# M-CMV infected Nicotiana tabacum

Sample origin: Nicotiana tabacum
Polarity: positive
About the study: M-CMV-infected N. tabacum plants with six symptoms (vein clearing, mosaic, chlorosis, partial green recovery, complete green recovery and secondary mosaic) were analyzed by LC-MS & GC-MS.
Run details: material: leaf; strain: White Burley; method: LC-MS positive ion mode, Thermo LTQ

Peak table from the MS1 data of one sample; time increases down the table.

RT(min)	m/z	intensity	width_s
0.02	178.9	5.7e4	2
0.02	196.9	5.2e4	2
0.02	281.9	4.5e4	2
0.02	296.8	3.0e4	2
0.02	264.9	2.4e4	2
0.02	364.7	1.7e4	2
0.02	381.5	1.6e4	2
0.22	303.5	1.4e4	2
0.52	402.1	3.0e4	3
0.52	208.2	2.5e4	3
0.52	218.3	5.6e4	2
0.52	515.0	2.8e4	3
0.52	551.7	2.3e4	5
0.52	499.1	2.1e4	6
0.52	306.1	1.8e4	1
0.52	238.0	1.6e4	3
0.52	478.7	1.4e4	1
0.53	475.1	4.1e4	6
0.53	528.8	2.8e4	3
0.53	802.4	2.8e4	5
0.53	305.0	2.7e4	3
0.53	175.1	2.3e4	3
0.53	541.9	2.2e4	2
0.53	671.2	2.1e4	7
0.53	396.1	2.1e4	4
0.53	485.6	2.1e4	2
0.53	627.4	2.0e4	7
0.53	696.9	2.0e4	2
0.53	567.2	1.9e4	2
0.53	643.4	1.7e4	3
0.53	286.3	1.5e4	3
0.53	575.6	1.4e4	3
0.54	346.3	4.5e4	3
0.54	363.0	4.0e4	5
0.54	517.5	3.8e4	2
0.54	420.1	3.6e4	3
0.54	431.5	3.4e4	3
0.54	211.1	3.4e4	3
0.54	188.5	3.3e4	3
0.54	726.1	3.1e4	6
0.54	360.7	3.0e4	5
0.54	503.2	3.0e4	6
0.54	776.6	2.8e4	3
0.54	196.9	2.7e4	5
0.54	651.3	2.7e4	3
0.54	408.8	2.6e4	3
0.54	390.1	2.5e4	4
0.54	400.1	2.5e4	3
0.54	566.4	2.5e4	5
0.54	668.8	2.2e4	5
0.54	418.7	2.2e4	6
0.54	707.2	2.2e4	5
0.54	288.8	2.1e4	2
0.54	692.2	2.1e4	4
0.54	593.0	2.1e4	4
0.54	723.8	2.1e4	2
0.54	376.2	2.0e4	3
0.54	497.9	1.9e4	6
0.54	394.9	1.9e4	3
0.54	640.3	1.8e4	3
0.54	960.4	1.7e4	7
0.54	258.7	1.7e4	2
0.54	422.6	1.5e4	3
0.54	176.9	7.1e4	5
0.54	459.0	6.6e4	5
0.54	575.0	6.2e4	3
0.54	134.1	6.1e4	5
0.54	703.9	5.2e4	3
0.54	162.2	4.7e4	5
0.54	187.9	4.6e4	6
0.54	674.1	4.6e4	2
0.54	445.2	4.4e4	4
0.54	404.0	4.3e4	2
0.54	160.0	4.2e4	5
0.54	482.5	4.2e4	5
0.54	276.7	4.1e4	6
0.54	494.7	4.0e4	2
0.54	426.1	4.0e4	3
0.54	589.2	3.7e4	5
0.54	913.2	3.7e4	4
0.54	688.2	3.6e4	2
0.54	472.8	3.6e4	4
0.54	557.2	3.6e4	4
0.54	433.7	3.5e4	3
0.54	382.2	3.5e4	4
0.54	612.1	3.5e4	2
0.54	483.7	3.4e4	2
0.54	508.0	3.3e4	5
0.54	595.9	3.3e4	5
0.54	568.9	3.3e4	5
0.54	630.5	3.2e4	2
0.54	560.0	3.2e4	5
0.54	553.4	3.2e4	4
0.54	634.1	3.2e4	3
0.54	616.1	3.1e4	3
0.54	525.0	3.1e4	2
0.54	380.3	3.1e4	2
0.54	444.0	3.1e4	3
0.54	437.2	3.1e4	2
0.54	393.0	3.1e4	6
0.54	530.1	3.0e4	6
0.54	582.8	3.0e4	2
0.54	942.8	3.0e4	3
0.54	203.1	3.0e4	4
0.54	126.0	2.9e4	5
0.54	395.4	2.9e4	4
0.54	541.6	2.9e4	2
0.54	377.8	2.8e4	5
0.54	522.4	2.8e4	3
0.54	524.0	2.8e4	6
0.54	469.7	2.6e4	3
0.54	493.5	2.6e4	3
0.54	722.3	2.6e4	6
0.54	254.6	2.6e4	3
0.54	535.6	2.5e4	3
0.54	694.3	2.5e4	6
0.54	903.3	2.5e4	3
0.54	434.6	2.4e4	2
0.54	818.1	2.3e4	4
0.54	619.9	2.3e4	3
0.54	584.6	2.3e4	3
0.54	365.6	2.2e4	5
0.54	520.9	2.2e4	3
0.54	479.4	2.2e4	4
0.54	860.8	2.2e4	3
0.54	470.7	1.9e4	4
0.54	414.0	1.9e4	3
0.54	461.8	1.9e4	4
0.54	672.0	1.9e4	5
0.54	548.6	1.9e4	3
0.54	832.9	1.8e4	3
0.54	644.0	1.8e4	8
0.54	436.2	1.8e4	3
0.54	662.5	1.8e4	4
0.54	867.5	1.7e4	3
0.54	715.1	1.7e4	3
0.54	618.7	1.5e4	3
0.54	706.5	1.5e4	3
0.54	609.0	1.5e4	2
0.54	371.1	1.4e4	5
0.54	368.6	1.4e4	3
0.54	855.9	1.4e4	4
0.54	591.9	1.4e4	2
0.55	561.0	4.8e4	2
0.55	260.8	4.1e4	5
0.55	347.5	4.0e4	5
0.55	538.7	3.6e4	6
0.55	737.4	3.0e4	7
0.55	280.8	2.9e4	4
0.55	481.1	2.9e4	5
0.55	985.3	2.8e4	2
0.55	231.0	2.8e4	4
0.55	508.7	2.8e4	3
0.55	761.2	2.7e4	2
0.55	400.9	2.6e4	3
0.55	492.8	2.4e4	5
0.55	730.3	2.4e4	5
0.55	717.4	2.2e4	4
0.55	303.0	2.2e4	5
0.55	993.1	2.2e4	2
0.55	381.7	2.1e4	6
0.55	603.0	1.8e4	7
0.55	577.5	1.8e4	5
0.55	834.9	1.5e4	3
0.56	532.7	5.2e4	2
0.56	439.2	4.6e4	4
0.56	784.8	3.9e4	4
0.56	416.9	3.9e4	4
0.56	588.0	3.9e4	5
0.56	573.1	3.8e4	6
0.56	419.8	3.6e4	4
0.56	610.3	3.4e4	4
0.56	161.0	3.4e4	6
0.56	495.1	3.4e4	2
0.56	452.7	3.1e4	2
0.56	768.5	3.0e4	2
0.56	660.1	2.9e4	5
0.56	440.3	2.9e4	6
0.56	509.8	2.8e4	4
0.56	142.1	2.8e4	4
0.56	633.1	2.8e4	6
0.56	789.3	2.4e4	6
0.56	652.2	2.3e4	6
0.56	215.0	2.3e4	5
0.56	549.7	2.2e4	4
0.56	638.2	2.2e4	6
0.56	645.2	2.2e4	7
0.56	886.9	2.1e4	3
0.56	845.8	1.9e4	3
0.56	269.0	1.8e4	4
0.56	781.6	1.6e4	3
0.56	678.6	1.5e4	3
0.56	399.1	1.4e4	4
0.56	362.4	6.3e4	5
0.56	222.9	5.9e4	4
0.56	175.9	4.4e4	5
0.56	688.8	4.4e4	3
0.56	476.1	3.8e4	6
0.56	473.3	3.4e4	5
0.56	690.9	3.3e4	4
0.56	268.2	3.2e4	4
0.56	255.0	2.8e4	4
0.56	919.9	2.8e4	3
0.56	914.4	2.7e4	3
0.56	447.0	2.7e4	5
0.56	746.4	2.7e4	3
0.56	609.6	2.7e4	3
0.56	554.8	2.6e4	3
0.56	484.5	2.3e4	3
0.56	623.7	2.3e4	6
0.56	635.9	2.2e4	5
0.56	997.6	1.4e4	3
0.56	226.1	1.4e4	3
0.56	987.9	1.3e4	4
0.57	364.1	6.0e4	3
0.57	264.0	4.8e4	6
0.57	445.0	4.7e4	3
0.57	434.1	4.6e4	3
0.57	552.5	4.6e4	3
0.57	203.9	4.6e4	5
0.57	744.0	4.4e4	4
0.57	433.0	4.3e4	2
0.57	392.5	3.4e4	4
0.57	714.3	3.3e4	3
0.57	305.7	3.3e4	3
0.57	531.1	3.2e4	5
0.57	587.2	3.1e4	3
0.57	600.1	3.1e4	5
0.57	724.9	2.9e4	4
0.57	525.4	2.9e4	4
0.57	174.0	2.9e4	5
0.57	583.1	2.8e4	5
0.57	415.9	2.8e4	5
0.57	205.9	2.8e4	5
0.57	546.7	2.6e4	4
0.57	265.9	2.6e4	4
0.57	602.1	2.5e4	5
0.57	598.2	2.4e4	5
0.57	694.9	2.4e4	5
0.57	757.6	2.3e4	4
0.57	748.2	2.3e4	5
0.57	803.2	2.2e4	4
0.57	822.1	2.2e4	4
0.57	437.5	2.2e4	4
0.57	657.7	2.2e4	2
0.57	817.6	2.1e4	4
0.57	723.3	2.1e4	5
0.57	784.1	2.0e4	4
0.57	306.7	2.0e4	4
0.57	879.2	2.0e4	5
0.57	334.8	1.9e4	3
0.57	514.1	1.9e4	5
0.57	519.2	1.9e4	4
0.57	727.8	1.8e4	8
0.57	491.4	1.8e4	4
0.57	622.6	1.7e4	5
0.57	966.8	1.7e4	7
0.57	685.1	1.6e4	3
0.57	654.8	1.4e4	4
0.58	252.0	6.7e4	5
0.58	474.5	5.2e4	6
0.58	252.9	4.9e4	5
0.58	444.1	4.9e4	3
0.58	346.6	4.7e4	5
0.58	851.7	4.5e4	3
0.58	436.7	4.5e4	2
0.58	603.6	4.4e4	3
0.58	617.2	3.1e4	7
0.58	254.1	3.1e4	4
0.58	304.8	3.0e4	3
0.58	547.7	2.9e4	3
0.58	460.0	2.9e4	8
0.58	749.0	2.8e4	7
0.58	639.6	2.7e4	5
0.58	267.0	2.7e4	6
0.58	606.2	2.6e4	3
0.58	516.0	2.6e4	5
0.58	332.7	2.6e4	5
0.58	349.7	2.4e4	6
0.58	754.0	2.3e4	4
0.58	917.0	2.3e4	3
0.58	760.5	2.3e4	6
0.58	496.3	2.1e4	3
0.58	551.1	2.1e4	4
0.58	759.0	2.1e4	6
0.58	282.2	2.0e4	5
0.58	607.4	2.0e4	5
0.58	520.0	1.8e4	8
0.58	412.2	1.7e4	4
0.58	698.1	1.7e4	5
0.58	907.9	1.6e4	6
0.58	910.6	1.6e4	6
0.58	355.1	1.5e4	4
0.59	216.9	6.8e4	5
0.59	574.1	5.2e4	2
0.59	262.1	5.0e4	5
0.59	731.7	4.6e4	2
0.59	717.0	4.0e4	2
0.59	579.5	3.9e4	5
0.59	417.8	3.8e4	7
0.59	732.8	3.7e4	6
0.59	902.5	3.6e4	2
0.59	540.0	3.6e4	6
0.59	513.1	3.2e4	5
0.59	446.2	3.2e4	5
0.59	687.7	3.1e4	4
0.59	752.6	3.1e4	3
0.59	531.9	3.0e4	6
0.59	826.1	2.9e4	3
0.59	432.4	2.8e4	4
0.59	646.9	2.7e4	3
0.59	667.9	2.7e4	6
0.59	438.2	2.5e4	7
0.59	615.4	2.5e4	4
0.59	540.9	2.4e4	6
0.59	368.0	2.4e4	5
0.59	512.5	2.1e4	4
0.59	480.3	2.1e4	3
0.59	917.6	2.0e4	5
0.59	922.8	2.0e4	5
0.59	769.8	2.0e4	6
0.59	705.6	1.9e4	4
0.59	693.0	1.9e4	3
0.59	976.3	1.7e4	6
0.59	449.9	1.7e4	7
0.59	791.4	1.7e4	8
0.59	330.7	1.7e4	6
0.59	499.9	1.6e4	3
0.59	776.1	1.5e4	5
0.59	474.2	4.7e4	4
0.59	947.5	3.5e4	3
0.59	721.3	3.5e4	5
0.59	409.7	3.1e4	2
0.59	661.9	3.0e4	3
0.59	624.5	2.9e4	5
0.59	631.9	2.7e4	6
0.59	424.9	2.6e4	7
0.59	400.5	2.6e4	3
0.59	940.6	2.5e4	3
0.59	613.7	2.3e4	3
0.59	679.3	2.2e4	3
0.59	558.1	2.1e4	6
0.59	367.1	1.9e4	3
0.59	766.8	1.9e4	6
0.59	729.7	1.5e4	3
0.59	772.0	1.4e4	3
0.59	898.0	1.4e4	4
0.59	934.3	1.4e4	3
0.60	567.5	4.1e4	4
0.60	232.2	4.1e4	6
0.60	808.4	3.0e4	5
0.60	564.9	2.9e4	3
0.60	427.0	2.8e4	8
0.60	515.0	2.6e4	1
0.60	593.6	2.4e4	4
0.60	804.9	2.3e4	8
0.60	604.2	2.3e4	5
0.60	483.0	2.2e4	4
0.60	189.9	2.1e4	4
0.60	554.5	2.0e4	5
0.60	494.1	2.0e4	2
0.60	699.5	1.9e4	4
0.60	812.4	1.9e4	4
0.60	225.5	1.8e4	3
0.60	856.0	1.7e4	5
0.60	906.8	1.7e4	4
0.60	708.0	1.7e4	4
0.60	820.2	1.7e4	7
0.60	810.8	1.6e4	4
0.60	741.8	1.4e4	3
0.61	317.2	5.9e4	4
0.61	284.9	4.9e4	3
0.61	188.9	3.6e4	6
0.61	674.7	3.2e4	5
0.61	580.7	3.2e4	7
0.61	496.8	3.2e4	6
0.61	300.9	3.0e4	3
0.61	666.0	2.9e4	2
0.61	650.2	2.8e4	3
0.61	453.1	2.4e4	6
0.61	825.6	2.2e4	3
0.61	353.1	2.1e4	2
0.61	664.6	2.0e4	7
0.61	812.9	1.9e4	5
0.61	302.2	1.9e4	3
0.61	429.1	1.8e4	9
0.61	631.5	1.5e4	3
0.61	698.9	1.5e4	4
0.61	582.0	1.3e4	4
0.61	238.9	5.0e4	7
0.61	351.0	4.0e4	2
0.61	518.8	3.2e4	4
0.61	745.8	2.2e4	2
0.61	552.8	2.0e4	5
0.61	993.3	1.8e4	4
0.61	849.7	1.7e4	1
0.61	831.5	1.6e4	4
0.61	824.9	1.5e4	4
0.61	900.2	1.3e4	4
0.61	644.7	1.3e4	4
